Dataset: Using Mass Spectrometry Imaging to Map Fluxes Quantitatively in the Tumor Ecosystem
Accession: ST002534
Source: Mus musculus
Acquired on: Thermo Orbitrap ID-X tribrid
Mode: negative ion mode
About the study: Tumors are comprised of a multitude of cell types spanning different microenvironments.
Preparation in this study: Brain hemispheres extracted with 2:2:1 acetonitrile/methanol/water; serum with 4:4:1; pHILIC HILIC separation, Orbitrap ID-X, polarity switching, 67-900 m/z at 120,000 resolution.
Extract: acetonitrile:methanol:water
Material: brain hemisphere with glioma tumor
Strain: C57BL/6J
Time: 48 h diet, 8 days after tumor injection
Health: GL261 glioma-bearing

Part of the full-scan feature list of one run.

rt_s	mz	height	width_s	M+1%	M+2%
296	173.495	5.4e3	23	-	-
296	168.018	4.9e3	10	-	-
296	340.986	4.4e3	12	-	-
296	377.058	4.3e3	12	-	-
296	128.072	3.9e3	10	-	-
296	101.061	3.1e3	17	-	-
296	266.947	2.5e3	10	-	-
296	333.012	2.4e3	12	-	-
296	357.032	2.4e3	8	-	-
296	79.957	2.1e3	40	-	-
296	370.987	1.6e3	8	-	-
296	159.066	1.6e3	60	-	-
296	251.003	1.6e3	10	-	-
298	116.070	1.7e4	8	-	-
298	175.025	8.7e3	12	-	-
298	173.082	5.2e3	12	-	-
298	105.936	4.1e3	14	-	-
298	198.025	2.0e3	8	-	-
299	83.025	1.1e4	32	-	-
299	139.983	3.4e3	8	-	-
299	253.086	1.8e3	10	-	-
301	235.954	2.2e4	52	-	-
301	784.151	1.6e4	12	26	-
301	240.049	1.2e4	15	-	-
301	391.571	8.3e3	12	45	-
301	129.018	7.3e3	15	-	-
301	145.051	6.8e3	19	-	-
301	173.957	6.8e3	40	-	-
301	174.957	6.4e3	35	-	-
301	276.932	6.1e3	56	-	-
301	176.929	4.2e3	33	-	-
301	414.876	4.1e3	54	39	-
301	202.083	3.4e3	12	-	-
301	313.931	3.2e3	48	-	-
301	335.902	2.8e3	53	-	-
301	313.949	2.7e3	10	-	-
301	305.045	2.7e3	27	-	-
301	383.047	2.6e3	36	-	-
301	360.071	1.7e3	12	-	-
303	194.940	9.9e3	12	-	-
303	130.931	7.2e3	19	-	-
303	155.947	6.4e3	23	-	-
303	100.986	5.8e3	25	-	-
303	90.028	5.6e3	13	-	-
303	117.019	5.5e3	12	-	-
303	198.954	5.2e3	59	-	-
303	156.946	4.7e3	52	-	-
303	94.984	4.2e3	13	-	-
303	99.020	3.8e3	51	-	-
303	144.975	3.1e3	15	-	-
303	396.865	2.9e3	17	-	-
303	107.934	2.8e3	25	-	-
303	134.973	2.8e3	15	-	-
303	102.020	2.6e3	21	-	-
303	161.009	2.3e3	13	-	-
303	233.924	2.3e3	27	-	-
303	234.923	2.3e3	21	-	-
303	300.039	2.0e3	17	-	-
303	95.934	1.8e3	10	-	-
303	237.950	1.8e3	17	-	-
303	382.996	1.7e3	31	-	-
303	236.929	1.6e3	15	-	-
305	175.025	2.3e4	8	-	-
305	105.936	5.5e3	8	-	-
305	199.000	5.1e3	10	-	-
305	209.067	4.1e3	12	-	-
305	232.094	4.0e3	12	-	-
305	174.954	3.6e3	35	-	-
305	474.844	3.5e3	27	-	-
305	586.095	3.0e3	12	-	-
305	116.934	2.8e3	52	-	-
305	364.985	2.7e3	40	-	-
305	166.957	1.6e3	27	-	-
307	93.001	2.2e4	10	-	-
307	78.958	9.2e3	10	-	-
307	267.025	7.1e3	12	-	-
307	131.046	6.2e3	10	-	-
307	166.975	6.0e3	8	-	-
307	496.987	5.8e3	12	-	-
307	419.009	4.8e3	12	-	-
307	196.062	3.3e3	12	-	-
307	437.071	2.7e3	13	-	-
307	426.995	2.3e3	10	-	-
307	305.081	1.7e3	8	-	-
309	174.017	2.3e4	15	-	-
309	195.048	1.0e4	10	-	-
309	147.028	6.6e3	15	-	-
309	152.996	3.0e3	10	-	-
309	273.121	2.8e3	13	-	-
309	91.040	2.8e3	23	-	-
309	491.096	2.1e3	8	-	-
311	95.979	4.7e3	23	-	-
311	171.029	2.3e3	8	-	-
313	78.958	2.4e4	8	-	-
313	91.021	2.4e4	19	-	-
313	166.975	1.9e4	10	-	-
313	276.979	7.1e3	11	-	-
313	304.067	4.6e3	11	-	-
313	159.030	4.0e3	15	-	-
313	195.906	2.9e3	8	-	-
